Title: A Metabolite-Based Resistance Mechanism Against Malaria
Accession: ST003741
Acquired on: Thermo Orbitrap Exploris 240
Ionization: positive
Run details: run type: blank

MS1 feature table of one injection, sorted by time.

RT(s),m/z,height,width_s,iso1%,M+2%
185,197.1028,1.1e4,14,-,-
186,202.1748,2.6e4,8,-,-
186,332.3187,1.7e4,20,-,-
187,169.0968,9.3e3,13,-,-
188,328.1958,1.1e4,81,-,-
188,168.0764,1.0e4,13,-,-
188,76.0755,9.4e3,60,-,-
189,340.2322,1.0e4,20,-,-
189,365.3448,9.7e3,59,-,-
191,81.0445,9.2e4,5,-,-
192,68.0493,2.2e4,16,-,-
192,166.0971,1.2e4,22,-,-
192,327.2007,9.2e3,9,-,-
193,109.1009,1.0e4,134,-,-
193,377.3254,1.4e4,154,-,-
193,175.0896,1.0e4,37,-,-
193,249.2056,1.0e4,18,-,-
193,502.8489,9.5e3,13,-,-
194,316.2113,9.7e3,44,-,-
196,218.9777,1.1e4,20,-,-
197,354.2479,1.0e4,35,-,-
199,102.0740,1.0e4,9,-,-
200,103.0863,9.9e4,4,-,-
200,81.0445,9.7e4,4,-,-
200,99.0550,5.7e4,7,-,-
200,87.0550,5.5e4,7,-,-
200,112.0867,4.6e4,6,-,-
200,156.0764,4.3e4,4,-,-
200,86.0836,4.0e4,5,-,-
200,137.0819,1.1e4,14,-,-
200,149.0819,1.1e4,12,-,-
200,72.0681,1.1e4,7,-,-
200,157.1332,9.8e3,59,-,-
201,332.3183,1.9e4,21,-,-
201,145.1332,1.1e4,17,-,-
201,236.1640,9.6e3,39,-,-
201,167.0924,9.4e3,10,-,-
202,482.3678,9.3e3,7,-,-
203,85.0741,1.4e4,16,-,-
203,248.1429,1.0e4,44,-,-
